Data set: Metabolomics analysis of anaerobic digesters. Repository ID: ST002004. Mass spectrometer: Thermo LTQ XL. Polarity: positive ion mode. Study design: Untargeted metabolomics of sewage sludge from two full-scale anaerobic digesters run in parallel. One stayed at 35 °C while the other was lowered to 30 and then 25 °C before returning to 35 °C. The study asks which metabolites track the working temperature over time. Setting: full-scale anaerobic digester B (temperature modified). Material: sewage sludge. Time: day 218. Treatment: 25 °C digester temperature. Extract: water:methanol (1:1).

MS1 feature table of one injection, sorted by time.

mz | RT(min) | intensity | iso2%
358.367 | 8.17 | 8.1e3 | -
350.207 | 8.20 | 8.4e3 | -
82.970 | 8.20 | 8.1e3 | -
171.149 | 8.22 | 5.0e4 | -
164.171 | 8.22 | 9.9e3 | -
165.109 | 8.23 | 1.5e5 | -
237.123 | 8.23 | 2.1e4 | -
326.067 | 8.23 | 1.1e4 | -
325.073 | 8.25 | 1.8e4 | -
102.074 | 8.25 | 9.2e3 | -
73.076 | 8.26 | 9.1e3 | -
463.302 | 8.28 | 1.5e4 | -
356.352 | 8.28 | 1.1e4 | -
268.099 | 8.28 | 1.1e4 | -
87.091 | 8.28 | 1.0e4 | -
146.099 | 8.28 | 8.3e3 | -
231.170 | 8.29 | 2.8e5 | -
165.113 | 8.29 | 2.4e5 | -
287.116 | 8.29 | 9.6e4 | -
200.139 | 8.29 | 2.2e4 | -
482.404 | 8.29 | 1.1e4 | -
98.975 | 8.29 | 8.3e3 | -
198.185 | 8.31 | 3.0e4 | -
346.233 | 8.31 | 2.0e4 | -
83.060 | 8.32 | 1.1e4 | -
112.896 | 8.34 | 1.3e4 | -
129.102 | 8.35 | 1.1e4 | -
123.096 | 8.35 | 7.7e3 | -
74.096 | 8.37 | 7.0e4 | -
611.355 | 8.37 | 1.0e4 | -
165.109 | 8.38 | 1.0e5 | -
268.097 | 8.38 | 2.5e4 | -
123.089 | 8.38 | 2.4e4 | -
268.103 | 8.38 | 2.1e4 | -
114.091 | 8.38 | 1.4e4 | -
104.107 | 8.38 | 8.6e3 | -
212.086 | 8.40 | 1.2e4 | -
81.044 | 8.40 | 9.9e3 | -
166.106 | 8.41 | 9.0e4 | -
146.094 | 8.41 | 1.1e4 | -
60.044 | 8.43 | 3.4e5 | -
165.109 | 8.43 | 1.4e5 | -
81.987 | 8.43 | 2.4e4 | -
267.134 | 8.43 | 9.5e3 | -
350.068 | 8.44 | 5.2e4 | -
489.313 | 8.44 | 8.5e3 | -
288.117 | 8.46 | 1.0e4 | -
60.057 | 8.46 | 1.0e4 | -
398.002 | 8.46 | 8.5e3 | -
370.998 | 8.47 | 1.9e4 | -
334.045 | 8.47 | 9.7e3 | -
155.087 | 8.49 | 1.7e4 | -
123.094 | 8.49 | 1.5e4 | -
95.060 | 8.49 | 1.2e4 | -
309.097 | 8.49 | 9.1e3 | -
104.739 | 8.49 | 7.9e3 | -
136.940 | 8.50 | 5.6e4 | -
359.229 | 8.50 | 9.2e3 | -
117.113 | 8.52 | 1.2e5 | -
302.207 | 8.52 | 4.0e4 | -
355.024 | 8.52 | 9.5e3 | -
287.116 | 8.53 | 1.1e5 | -
479.279 | 8.53 | 1.2e4 | -
511.326 | 8.53 | 1.1e4 | -
411.321 | 8.53 | 1.1e4 | -
333.042 | 8.55 | 9.4e4 | -
205.097 | 8.56 | 2.9e4 | -
286.120 | 8.56 | 1.4e4 | -
120.966 | 8.58 | 3.5e4 | -
335.037 | 8.58 | 1.1e4 | -
188.070 | 8.58 | 9.7e3 | -
499.373 | 8.59 | 1.2e4 | -
288.117 | 8.59 | 1.2e4 | -
153.090 | 8.61 | 5.2e4 | -
60.057 | 8.61 | 1.2e4 | -
104.992 | 8.62 | 1.7e4 | -
229.154 | 8.62 | 1.5e4 | -
178.125 | 8.62 | 1.4e4 | -
223.107 | 8.62 | 1.3e4 | -
96.921 | 8.62 | 9.4e3 | -
120.080 | 8.64 | 1.1e4 | -
332.218 | 8.65 | 3.4e4 | -
112.895 | 8.65 | 1.6e4 | -
384.081 | 8.65 | 1.2e4 | -
166.086 | 8.67 | 3.2e5 | -
126.021 | 8.67 | 3.2e4 | -
60.056 | 8.67 | 9.1e3 | -
120.081 | 8.68 | 9.0e3 | -
268.103 | 8.70 | 1.8e4 | -
391.284 | 8.70 | 1.1e4 | -
109.076 | 8.70 | 1.0e4 | -
398.003 | 8.70 | 9.4e3 | -
120.966 | 8.71 | 4.1e4 | -
167.089 | 8.71 | 1.9e4 | -
241.049 | 8.71 | 8.7e3 | -
217.154 | 8.74 | 5.7e4 | -
253.118 | 8.74 | 9.3e3 | -
60.044 | 8.76 | 3.3e5 | -
235.074 | 8.76 | 5.7e4 | -
253.085 | 8.76 | 2.0e4 | -
325.072 | 8.76 | 1.6e4 | -
330.042 | 8.76 | 1.3e4 | -
287.116 | 8.77 | 1.3e5 | -
165.109 | 8.77 | 6.7e4 | -
316.223 | 8.77 | 2.9e4 | -
164.106 | 8.77 | 2.2e4 | -
326.066 | 8.77 | 2.0e4 | -
273.030 | 8.77 | 1.1e4 | -
306.263 | 8.77 | 1.1e4 | -
267.172 | 8.77 | 8.5e3 | -
318.202 | 8.79 | 2.3e4 | -
204.141 | 8.79 | 1.7e4 | -
146.094 | 8.79 | 1.5e4 | -
153.032 | 8.79 | 1.2e4 | -
348.289 | 8.79 | 9.6e3 | -
98.975 | 8.80 | 1.5e4 | -
286.105 | 8.82 | 1.8e4 | -
345.213 | 8.82 | 1.0e4 | -
60.044 | 8.83 | 3.4e5 | -
325.072 | 8.83 | 1.6e4 | -
300.132 | 8.83 | 8.3e3 | -
286.127 | 8.83 | 7.6e3 | -
373.244 | 8.85 | 1.6e4 | -
129.102 | 8.86 | 9.5e3 | -
79.990 | 8.86 | 8.0e3 | -
60.044 | 8.88 | 3.3e5 | -
187.036 | 8.88 | 1.0e4 | -
507.328 | 8.89 | 1.5e4 | -
309.098 | 8.89 | 1.1e4 | -
158.985 | 8.89 | 7.7e3 | -
237.123 | 8.91 | 1.8e4 | -
60.057 | 8.91 | 1.6e4 | -
364.091 | 8.91 | 9.3e3 | -
83.060 | 8.91 | 8.4e3 | -
325.072 | 8.92 | 2.4e4 | -
182.031 | 8.92 | 8.9e3 | -
104.992 | 8.94 | 2.9e4 | -
288.191 | 8.94 | 1.9e4 | -
253.118 | 8.94 | 9.3e3 | -
140.001 | 8.95 | 2.3e5 | -
165.109 | 8.95 | 7.8e4 | -
120.966 | 8.97 | 7.1e4 | -
181.028 | 9.00 | 1.9e5 | -
164.116 | 9.00 | 1.6e4 | -
419.276 | 9.00 | 1.0e4 | -
64.015 | 9.03 | 4.1e5 | -
233.149 | 9.03 | 8.6e4 | -
480.278 | 9.03 | 1.1e4 | -
124.086 | 9.03 | 9.9e3 | -
391.284 | 9.03 | 8.9e3 | -
302.207 | 9.04 | 3.0e4 | -
143.048 | 9.04 | 1.0e4 | -
126.022 | 9.06 | 2.1e4 | -
112.896 | 9.06 | 1.6e4 | -
96.922 | 9.06 | 1.4e4 | -
60.057 | 9.06 | 9.8e3 | -
109.076 | 9.06 | 8.9e3 | -
213.934 | 9.06 | 8.4e3 | -
479.276 | 9.07 | 2.5e4 | -
158.996 | 9.10 | 9.1e4 | -
286.106 | 9.10 | 2.4e4 | -
105.042 | 9.10 | 1.3e4 | -
382.027 | 9.10 | 1.1e4 | -
345.170 | 9.10 | 8.5e3 | -
123.091 | 9.12 | 2.6e5 | -
325.072 | 9.12 | 2.9e4 | -
268.097 | 9.12 | 2.6e4 | -
524.305 | 9.12 | 1.0e4 | -
378.321 | 9.12 | 7.6e3 | -
64.015 | 9.13 | 3.8e5 | -
289.113 | 9.13 | 1.6e4 | -
247.166 | 9.13 | 9.2e3 | -
297.991 | 9.15 | 1.9e4 | -
309.098 | 9.15 | 1.3e4 | -
198.950 | 9.15 | 8.4e3 | -
86.096 | 9.18 | 5.1e4 | -
59.073 | 9.18 | 1.1e4 | -
83.060 | 9.19 | 1.0e4 | -
81.044 | 9.19 | 1.0e4 | -
60.044 | 9.21 | 3.2e5 | -
611.355 | 9.21 | 1.4e4 | -
146.094 | 9.21 | 1.0e4 | -
215.139 | 9.21 | 9.6e3 | -
64.015 | 9.22 | 3.8e5 | -
203.139 | 9.22 | 1.2e5 | -
199.039 | 9.22 | 3.3e4 | -
124.086 | 9.22 | 8.3e3 | -
206.046 | 9.24 | 1.0e4 | -
319.136 | 9.24 | 8.2e3 | -
325.072 | 9.25 | 2.9e4 | -
294.929 | 9.25 | 2.5e4 | -
222.005 | 9.25 | 2.2e4 | -
455.347 | 9.25 | 1.8e4 | -
359.228 | 9.25 | 1.7e4 | -
304.186 | 9.25 | 1.2e4 | -
104.107 | 9.25 | 1.2e4 | -
66.149 | 9.25 | 1.1e4 | -
335.110 | 9.25 | 1.1e4 | -
286.125 | 9.25 | 1.0e4 | -
200.027 | 9.25 | 9.8e3 | -
